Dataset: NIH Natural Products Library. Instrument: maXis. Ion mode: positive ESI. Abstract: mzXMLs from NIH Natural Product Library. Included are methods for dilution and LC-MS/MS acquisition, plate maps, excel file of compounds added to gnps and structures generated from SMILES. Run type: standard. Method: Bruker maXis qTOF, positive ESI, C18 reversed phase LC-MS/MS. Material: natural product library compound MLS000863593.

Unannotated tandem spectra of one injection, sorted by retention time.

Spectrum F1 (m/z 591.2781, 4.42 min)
112.077 22
113.974 7
143.014 9
144.102 62
145.103 6
146.028 9
155.019 27
156.032 7
191.231 9
195.989 6
197.066 6
198.060 16
205.167 6
208.223 8
218.823 7
224.038 7
243.076 6
253.142 8
255.102 6
255.170 100
256.174 33
310.097 6
310.132 6
337.119 7
348.220 6
355.125 6
366.242 51
367.245 19
376.219 9
392.233 7
397.656 6
498.798 6
502.204 6
524.169 9
549.245 6
591.283 11

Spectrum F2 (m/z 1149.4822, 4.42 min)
225.112 4
278.169 3
311.026 3
353.123 17
374.977 3
403.492 4
429.107 4
467.517 4
490.158 3
502.150 3
502.199 16
521.193 3
524.184 8
526.258 3
536.545 4
542.166 3
564.267 3
571.184 3
574.914 3
586.244 100
587.248 30
588.250 9
589.255 5
592.174 3
602.228 3
630.186 3
799.045 3
830.632 4
904.210 4
920.882 4
922.998 3
970.107 3
979.465 4
996.758 3
1019.361 3
1122.281 3

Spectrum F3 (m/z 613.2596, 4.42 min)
105.071 15
112.077 12
156.950 13
230.100 13
233.125 15
255.182 19
261.114 11
272.107 15
275.156 14
335.112 12
367.164 11
380.905 13
388.224 27
389.222 19
390.237 13
391.138 12
391.229 15
404.144 12
408.115 17
416.210 12
434.154 13
477.324 14
490.167 10
492.165 13
492.669 11
493.703 15
495.202 11
502.198 26
536.121 18
536.185 15
539.610 14
552.456 11
557.106 10
569.791 11
610.270 16
613.267 100

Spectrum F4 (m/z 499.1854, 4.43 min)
112.076 32
124.982 18
144.101 24
144.915 16
145.104 17
147.927 19
155.031 23
165.097 16
182.063 17
184.924 17
198.067 21
220.045 52
226.985 20
229.098 21
231.112 17
232.121 14
234.110 20
237.173 19
255.174 62
277.151 100
278.152 17
279.092 19
297.004 17
332.153 15
333.969 15
366.108 16
389.994 17
400.662 18
440.995 15
467.143 18
478.159 16
487.074 15
488.793 17
490.167 28
492.408 15
499.189 20

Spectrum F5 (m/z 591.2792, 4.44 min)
111.878 21
112.078 43
114.093 18
144.103 28
145.097 22
153.020 20
155.016 35
156.016 19
171.055 20
195.001 17
198.057 20
234.108 19
252.986 18
255.170 66
256.170 22
263.126 18
273.143 19
336.119 17
350.247 19
354.117 39
366.243 100
367.242 32
368.266 17
404.140 18
406.155 18
443.346 17
474.189 19
491.163 18
491.212 17
502.204 19
504.185 17
506.562 19
516.157 20
524.180 18
532.133 20
548.255 27

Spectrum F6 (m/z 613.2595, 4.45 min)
131.000 32
147.031 45
155.018 60
155.984 74
169.142 37
179.820 43
188.068 35
231.060 55
264.100 35
285.984 55
290.091 35
301.058 38
326.292 45
373.110 41
374.130 55
388.238 44
408.807 40
426.524 39
430.211 37
433.138 21
459.465 46
470.020 40
478.185 32
493.000 38
502.199 100
503.197 51
518.135 32
519.186 55
524.169 44
524.206 45
534.113 40
542.216 32
544.164 46
572.145 22
584.936 83
611.352 46

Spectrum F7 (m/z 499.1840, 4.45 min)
109.064 9
112.076 23
113.081 15
121.057 9
138.089 11
144.101 15
145.111 16
155.013 24
198.061 17
198.973 11
201.785 9
220.044 17
227.111 9
236.098 9
238.059 9
253.158 11
255.173 39
256.177 15
260.076 9
269.134 9
277.156 100
277.190 10
290.044 9
310.146 9
313.062 8
317.866 9
319.344 9
348.747 14
355.080 9
414.695 10
441.241 9
451.188 8
455.133 9
481.119 9
490.160 14
494.163 10

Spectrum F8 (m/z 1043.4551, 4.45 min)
114.091 15
158.966 13
189.067 24
217.086 17
218.099 15
222.094 13
233.116 19
271.123 13
275.140 14
287.129 20
331.148 16
353.136 15
390.977 14
391.143 14
434.152 77
435.149 21
436.159 22
443.237 14
477.192 47
478.208 25
490.189 16
502.197 31
503.200 33
505.165 14
522.248 14
524.179 25
526.176 19
564.262 100
565.265 76
566.268 22
567.276 18
583.171 16
586.222 22
843.033 15
886.736 16
915.707 15

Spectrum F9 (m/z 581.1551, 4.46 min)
105.077 41
114.055 33
142.018 38
146.021 36
146.040 48
152.003 31
170.049 31
189.067 74
220.102 37
231.018 32
241.038 30
244.113 35
255.159 29
256.018 36
272.029 35
272.114 43
273.103 39
279.112 59
283.103 30
297.117 31
380.711 37
405.017 51
408.147 30
428.862 31
430.033 29
450.149 30
454.487 31
478.208 35
490.172 100
491.173 40
501.807 34
506.141 39
534.182 31
536.144 36
538.150 35
560.178 34

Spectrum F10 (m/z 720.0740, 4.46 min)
122.978 57
144.097 41
174.069 57
211.087 41
212.930 40
240.140 44
253.154 44
255.170 43
256.172 28
259.008 48
260.084 36
267.107 60
268.704 46
269.089 40
270.082 52
277.164 36
326.091 37
399.320 55
457.169 32
472.847 45
474.185 31
479.221 44
490.166 37
502.110 28
502.200 57
503.205 100
503.248 38
514.147 45
524.185 43
536.190 28
573.107 41
599.998 27
645.860 40
661.118 29
692.099 33
693.248 44

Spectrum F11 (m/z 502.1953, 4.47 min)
112.075 1
135.061 1
143.140 1
144.107 3
170.060 1
179.070 1
183.072 1
185.083 1
186.087 1
199.982 1
220.041 4
228.003 1
233.928 1
248.123 1
249.004 1
255.172 1
256.174 1
256.210 1
260.091 1
269.096 1
270.086 1
277.152 10
278.156 2
279.103 1
280.264 1
366.066 1
411.269 1
448.820 1
470.914 1
490.171 2
496.334 1
499.190 2
499.697 3
500.193 1
500.688 2
502.200 100

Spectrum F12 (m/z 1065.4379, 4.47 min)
277.151 2
353.126 5
502.200 100
502.969 1
503.201 26
504.201 10
505.203 2
518.164 2
586.241 18
587.245 9
588.253 1

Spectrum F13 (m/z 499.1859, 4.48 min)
112.075 23
144.102 67
145.106 10
155.019 23
165.080 8
182.049 8
194.980 11
196.980 6
198.061 9
212.991 14
220.042 20
233.995 8
234.108 9
236.000 15
255.171 70
256.174 8
260.090 7
262.983 7
269.094 21
276.141 10
277.093 8
277.153 100
278.155 12
279.094 10
280.081 7
281.146 16
297.123 10
305.145 8
351.809 8
359.119 7
371.098 7
401.160 10
480.218 11
490.168 23
491.169 15
499.190 80

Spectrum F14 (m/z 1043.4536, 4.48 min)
114.092 5
130.063 2
189.067 14
190.069 3
233.117 4
234.128 5
244.068 2
244.107 3
245.115 2
250.086 10
272.108 5
273.113 2
287.116 3
313.138 2
331.138 6
391.139 3
434.151 35
435.155 13
475.300 2
477.193 32
477.255 2
478.198 7
479.204 8
480.210 2
482.215 2
502.201 7
503.205 3
518.168 2
563.367 2
564.261 100
565.037 2
565.147 2
565.264 46
566.262 7
567.275 2
997.376 2

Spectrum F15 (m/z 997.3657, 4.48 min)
191.843 8
264.249 5
267.114 6
286.078 5
295.113 5
306.083 5
365.071 5
375.849 5
389.177 7
424.254 5
448.381 5
483.273 7
490.157 10
502.190 14
502.196 18
503.201 11
515.208 5
515.385 5
516.994 5
518.170 100
518.891 6
518.983 7
519.042 5
519.179 48
519.372 6
520.172 35
521.186 6
524.171 10
526.185 5
535.324 5
536.178 12
586.239 9
602.208 8
603.132 5
835.048 7
970.243 6

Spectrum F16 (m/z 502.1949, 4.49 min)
144.102 3
164.067 1
181.891 1
219.751 1
220.042 3
220.091 1
221.044 1
234.870 1
236.011 2
246.093 1
254.029 1
255.174 2
261.902 1
269.091 1
270.092 1
275.044 1
276.958 1
277.153 14
278.156 3
279.100 1
309.118 1
318.977 1
339.180 1
345.924 1
358.663 1
388.741 1
391.103 1
451.695 1
481.127 1
483.190 1
490.171 2
499.688 4
500.182 2
500.693 1
502.199 100

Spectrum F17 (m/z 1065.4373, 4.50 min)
277.154 2
353.122 3
502.200 100
503.202 24
504.200 8
505.205 1
586.244 15
587.246 5
588.251 2

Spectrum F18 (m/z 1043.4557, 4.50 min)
114.092 6
146.022 1
189.068 12
190.068 1
218.099 2
223.098 2
232.109 1
233.121 4
234.128 3
235.129 1
244.069 3
244.109 1
245.117 1
250.087 8
251.088 2
272.108 4
287.123 3
289.130 1
313.134 2
331.139 6
391.145 3
392.150 1
406.159 2
407.158 2
434.150 42
435.154 15
436.152 3
477.192 35
478.196 15
479.205 4
480.227 2
546.248 1
564.262 100
565.264 42
566.268 9
567.271 2

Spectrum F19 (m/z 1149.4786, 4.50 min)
310.115 1
311.126 1
325.092 2
335.114 1
353.124 18
354.123 3
502.201 2
586.244 100
587.246 42
588.250 7
589.250 2

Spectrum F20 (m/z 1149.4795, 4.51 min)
310.118 3
335.115 2
353.123 18
354.125 3
586.144 2
586.244 100
587.248 35
588.250 6
589.253 1

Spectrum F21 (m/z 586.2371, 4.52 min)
114.091 5
138.923 5
148.980 5
157.087 5
211.041 6
212.060 6
244.122 5
245.125 5
262.814 7
266.054 5
270.069 5
272.104 10
274.127 5
277.147 6
297.099 5
310.119 17
311.109 5
325.086 14
326.095 5
327.062 5
335.118 6
337.850 5
353.122 37
354.127 17
355.129 7
411.729 5
413.160 6
432.877 6
447.218 6
464.132 5
491.194 6
502.201 7
504.217 5
536.341 5
555.974 5
586.240 100

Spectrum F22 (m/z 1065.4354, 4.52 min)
95.091 5
129.055 4
174.077 5
176.036 4
178.089 4
220.040 4
252.812 4
277.147 6
279.142 4
353.122 7
385.842 4
388.066 3
396.478 5
419.719 4
482.429 4
482.534 4
501.945 4
502.052 4
502.199 100
502.296 4
503.114 4
503.200 27
504.197 17
505.017 4
505.185 4
505.202 4
513.813 4
586.242 37
587.245 15
588.239 7
589.194 4
589.235 4
603.253 4
785.102 4
921.909 4
1003.454 4

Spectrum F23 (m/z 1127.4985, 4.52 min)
189.025 15
189.063 33
218.155 12
228.084 20
246.829 13
250.084 12
260.921 15
292.881 14
393.436 12
406.151 12
418.807 13
424.270 16
434.145 42
435.154 14
446.032 11
475.968 12
476.246 19
477.196 33
478.180 15
498.255 16
502.203 15
524.183 13
535.927 12
545.921 12
564.262 100
565.259 44
565.357 15
586.243 21
588.259 14
604.344 13
684.878 11
725.165 12
844.015 16
899.117 12
953.551 12
1068.903 11

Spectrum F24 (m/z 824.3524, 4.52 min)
212.097 5
267.840 5
272.111 7
297.096 11
310.107 14
311.131 6
325.094 13
335.130 6
344.981 6
353.065 5
353.126 42
354.122 5
378.957 5
402.361 8
417.350 6
418.961 8
426.158 6
426.207 6
433.834 5
435.160 5
439.499 5
442.153 5
502.202 11
503.221 6
567.271 5
577.757 5
579.792 5
585.124 5
586.243 100
587.245 40
588.241 16
589.247 6
633.026 5
686.155 5
687.188 6
765.110 5

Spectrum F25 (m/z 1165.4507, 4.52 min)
236.174 14
250.189 11
264.916 13
307.295 10
314.027 8
414.974 10
431.748 8
499.181 11
503.234 11
506.951 15
565.991 15
577.513 11
586.246 12
586.993 8
587.243 12
588.223 11
599.140 13
602.220 100
603.215 16
604.221 21
605.223 15
605.906 9
607.264 14
666.913 14
766.856 9
833.421 10
916.568 9
922.029 8
923.039 11
973.835 9
987.898 10
1005.946 10
1009.547 10
1022.712 10
1041.080 10
1055.075 10

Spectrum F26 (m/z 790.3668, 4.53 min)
107.142 23
198.951 31
203.057 19
207.241 20
226.787 27
317.852 23
323.111 22
325.088 23
335.123 24
335.200 25
353.119 68
353.181 28
354.131 25
360.183 27
378.318 22
384.908 36
421.667 21
433.002 29
449.190 23
490.127 29
507.749 23
514.016 31
524.046 27
524.173 21
566.280 23
582.786 21
586.239 100
587.239 31
588.262 27
589.257 27
602.227 26
659.139 29
670.846 21
742.287 26
757.351 28
760.202 22

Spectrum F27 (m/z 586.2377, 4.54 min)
124.078 10
165.079 9
178.163 10
189.044 8
189.066 18
211.056 11
242.050 8
244.104 12
245.115 8
247.073 12
253.151 12
268.065 9
272.112 12
272.295 9
298.095 9
306.856 9
306.996 9
307.107 9
308.050 11
310.117 23
323.011 10
325.093 37
335.115 9
353.124 100
353.163 12
354.125 23
354.956 9
417.708 12
459.231 10
468.688 12
477.203 9
499.166 9
503.192 10
525.190 11
561.899 12
586.239 98

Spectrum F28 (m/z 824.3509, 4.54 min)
158.104 10
179.921 11
226.952 10
261.109 13
310.124 11
325.077 11
335.111 12
346.891 9
353.121 59
354.125 25
371.114 11
410.938 9
442.924 9
456.114 9
492.143 9
498.855 10
506.965 9
517.950 10
521.434 10
525.295 10
526.761 11
550.198 14
567.868 10
586.246 100
587.245 31
587.418 10
603.225 13
618.988 14
629.226 10
642.854 9
644.778 9
664.013 10
712.062 12
783.926 10
791.204 12
824.362 9

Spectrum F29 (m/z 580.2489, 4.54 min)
105.067 38
146.028 41
155.046 35
156.935 38
184.064 41
188.998 45
189.068 100
190.072 35
200.045 40
200.938 32
218.105 51
218.902 45
219.097 43
233.128 37
234.123 32
244.114 41
245.078 43
250.087 43
255.099 34
258.093 43
261.133 38
286.139 34
287.167 48
301.096 33
315.122 31
342.115 55
391.151 37
409.402 46
433.196 44
438.849 33
477.189 67
478.191 63
479.200 42
483.864 33
487.843 35
578.361 33

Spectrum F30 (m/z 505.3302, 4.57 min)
148.109 8
171.039 6
220.041 4
233.919 5
241.057 6
245.973 5
246.985 8
256.108 6
259.114 4
261.136 5
262.834 4
275.044 4
284.891 5
290.047 5
313.220 9
331.881 4
348.993 6
375.864 5
379.229 6
399.369 6
413.921 4
414.444 6
414.950 6
440.673 3
446.096 5
449.465 4
461.071 6
466.102 7
474.051 6
480.835 5
496.201 7
496.688 7
497.492 4
502.186 5
503.191 6
505.334 100

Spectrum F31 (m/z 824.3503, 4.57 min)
151.030 44
250.807 30
259.037 25
300.002 39
332.886 31
353.136 28
378.144 25
399.174 41
414.095 29
444.114 30
466.100 100
466.144 35
467.105 36
480.093 41
503.199 29
511.925 36
512.745 39
520.040 35
538.150 32
545.061 36
577.112 31
586.240 57
587.259 37
588.228 28
594.060 60
635.377 34
651.187 32
679.042 22
694.009 30
699.020 23
707.311 33
712.460 50
738.648 51
762.811 22
822.021 19
822.500 29

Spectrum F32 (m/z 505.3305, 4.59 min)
141.978 4
155.076 5
175.077 4
179.038 6
182.050 3
215.129 7
224.056 3
230.287 3
236.159 5
259.079 5
261.095 3
289.004 4
295.264 3
304.125 3
329.081 5
332.081 4
345.059 4
350.918 4
375.066 4
401.819 4
418.131 3
444.114 4
445.121 4
446.113 5
451.264 3
453.089 5
464.261 4
467.048 4
468.090 5
485.503 6
490.251 5
494.385 5
502.199 12
503.151 5
503.204 4
505.335 100

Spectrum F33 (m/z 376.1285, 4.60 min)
112.110 32
117.063 30
124.069 31
130.079 18
131.052 40
132.053 32
137.018 26
148.082 30
155.023 28
156.923 33
165.018 19
167.129 36
173.055 28
183.020 16
183.112 30
192.878 24
194.901 15
201.057 21
202.068 26
211.017 100
213.012 41
237.038 54
239.037 33
265.091 30
282.019 28
283.113 21
302.174 23
336.871 17
338.034 40
372.165 23

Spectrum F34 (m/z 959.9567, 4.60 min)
171.042 37
244.981 39
254.972 31
267.928 47
336.849 36
341.129 31
366.889 37
438.840 30
444.130 50
445.129 32
465.853 43
466.085 100
466.098 33
467.105 52
468.114 33
529.098 36
535.071 53
537.403 31
538.044 35
539.010 33
541.253 35
558.009 33
587.259 41
632.225 45
663.987 39
697.132 40
720.099 40
747.595 39
755.386 42
771.991 37
803.129 33
812.264 38
852.961 33
889.269 32
894.833 33
957.570 40

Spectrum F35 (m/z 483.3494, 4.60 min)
112.076 100
144.096 33
155.014 77
184.064 35
186.886 44
197.072 37
198.068 38
199.061 28
200.025 42
204.056 37
229.870 58
233.071 32
236.171 37
237.035 41
242.118 44
246.117 46
255.176 26
268.084 42
269.076 35
286.914 30
354.034 34
377.050 26
378.121 35
379.132 40
420.189 46
423.082 24
426.467 35
438.088 42
442.094 34
444.100 38
444.115 28
444.124 45
445.131 43
450.111 27
478.098 26
480.093 23

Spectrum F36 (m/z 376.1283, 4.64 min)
100.075 20
111.107 23
114.862 10
120.049 28
121.061 22
132.055 25
138.092 11
138.131 25
141.031 16
146.071 24
147.046 24
148.053 21
152.108 19
155.026 5
157.021 23
167.136 13
181.043 29
183.001 14
208.096 20
211.018 76
212.028 29
213.012 58
237.031 100
237.059 28
238.022 24
239.029 25
266.821 23
283.133 31
291.147 19
295.065 25
320.194 29
323.021 22
348.301 17

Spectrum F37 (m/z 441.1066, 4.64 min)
95.086 45
112.110 43
118.905 46
123.091 47
135.063 31
138.085 38
140.107 76
141.112 69
145.068 36
156.101 42
166.127 43
168.128 36
170.160 47
174.080 40
179.036 33
181.052 41
196.059 32
206.050 100
211.016 61
213.001 41
220.070 50
224.065 44
232.076 32
232.992 76
237.034 63
238.039 62
239.032 89
254.054 37
268.083 46
269.004 49
282.050 59
282.099 32
284.043 66
376.130 39
378.126 45
379.112 39

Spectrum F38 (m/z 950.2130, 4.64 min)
107.970 10
125.978 10
204.005 10
212.063 9
236.897 10
254.026 8
255.112 10
265.928 8
281.334 9
311.778 8
330.013 9
331.185 9
377.135 8
383.114 8
384.975 10
427.437 8
444.117 100
445.125 26
446.120 61
446.165 10
466.100 69
466.244 9
466.983 11
467.103 25
468.099 39
469.089 7
496.129 8
529.349 11
531.099 8
536.032 9
668.173 10
785.827 10
870.377 8
885.266 11
904.210 8
905.174 9

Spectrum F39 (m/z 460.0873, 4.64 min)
99.929 43
111.103 84
138.134 52
140.106 100
142.028 52
146.917 39
167.129 46
171.120 52
179.032 46
194.055 49
196.070 49
197.058 74
201.046 53
202.867 50
206.048 75
211.019 94
214.082 38
215.056 43
224.062 47
233.095 41
237.029 41
238.124 43
239.024 92
242.069 40
250.076 71
254.080 40
255.121 43
269.085 40
276.161 41
301.089 42
319.123 39
359.040 41
376.124 47
420.087 45
434.079 41
460.093 43

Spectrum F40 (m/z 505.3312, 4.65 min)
167.129 25
193.130 20
202.241 25
218.081 19
220.044 20
224.059 20
237.044 25
248.135 19
250.092 23
251.087 22
251.141 23
254.982 24
261.194 30
328.842 24
350.873 28
377.118 100
378.115 18
388.945 23
397.338 28
404.104 18
415.084 22
416.070 26
416.379 22
417.252 23
418.179 34
419.182 28
444.120 60
445.139 33
461.103 21
463.120 20
466.096 19
487.188 18
502.190 23
503.188 22
503.327 49
505.336 83
